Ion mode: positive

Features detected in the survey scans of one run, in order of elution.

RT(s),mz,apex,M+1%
3,155.964,6.1e0,-
4,100.502,3.0e0,-
5,184.981,2.0e1,-
5,125.982,6.1e0,-
6,114.968,1.3e1,-
6,139.026,1.4e1,-
6,245.893,3.0e0,-
7,126.975,3.0e0,-
7,158.020,1.2e1,-
8,147.965,3.0e0,-
9,117.941,1.3e1,-
9,275.925,5.1e0,-
10,224.004,7.1e0,-
11,113.969,3.8e1,-
11,151.974,8.1e0,-
11,124.964,3.0e0,-
12,130.002,7.1e0,-
12,118.941,8.8e0,-
12,115.956,4.1e0,-
13,187.965,9.1e0,-
13,129.044,6.1e0,-
13,144.959,5.3e0,-
14,145.927,1.2e1,-
14,107.960,8.0e0,-
14,186.963,5.7e1,-
14,126.960,3.0e0,-
16,135.944,8.5e0,-
16,101.055,5.8e0,-
16,313.084,3.0e0,-
16,224.002,7.1e0,-
17,156.969,1.4e1,-
17,117.930,1.3e1,-
17,102.096,5.9e0,-
17,297.090,1.2e1,-
19,135.964,7.5e0,-
19,139.031,1.4e1,-
19,102.018,9.4e0,-
19,146.938,8.1e0,-
19,129.059,4.1e0,-
20,111.029,1.8e1,-
21,143.964,3.2e1,-
21,142.961,2.8e1,-
21,107.069,2.0e0,-
22,118.948,2.0e1,-
22,131.933,3.0e0,-
22,113.966,2.6e1,-
23,115.003,3.0e0,-
23,263.897,7.1e0,-
24,139.024,1.7e1,-
24,125.977,4.1e0,-
25,107.957,9.1e0,-
25,139.963,1.8e1,-
25,304.875,4.1e0,-
26,116.977,3.0e0,-
26,163.930,4.1e0,-
27,119.057,8.1e0,-
27,114.985,6.2e0,-
27,135.951,1.7e1,-
28,143.962,4.1e1,-
28,160.507,3.0e0,-
28,130.971,6.8e1,-
29,158.005,2.2e1,-
29,130.005,1.0e1,-
29,102.090,3.0e0,-
30,142.961,2.0e1,-
30,111.023,1.9e1,-
30,107.951,1.1e1,-
30,119.068,7.1e0,-
31,129.035,1.0e1,-
31,371.326,2.0e0,-
32,181.967,3.0e0,-
32,139.030,1.8e1,-
33,113.966,3.6e1,-
33,149.956,1.9e1,-
33,111.030,2.2e1,-
33,128.045,4.1e0,-
34,297.095,4.5e0,-
36,111.036,1.9e1,-
36,165.058,7.1e0,-
36,242.911,4.1e0,-
36,153.113,3.0e0,-
37,139.953,8.6e0,-
37,100.503,4.1e0,-
37,130.969,6.1e1,-
38,355.873,4.1e0,-
38,101.037,4.1e0,-
38,125.981,4.1e0,-
38,147.952,4.1e0,-
38,114.976,1.5e1,-
39,141.904,4.7e0,-
39,147.172,7.1e0,-
40,182.976,2.1e1,-
40,118.944,1.6e1,-
42,141.966,8.9e1,-
42,115.988,2.8e1,-
42,130.014,2.5e1,-
43,105.006,5.9e1,-
43,582.876,4.1e1,-
43,127.024,1.9e1,-
43,532.838,1.5e1,-
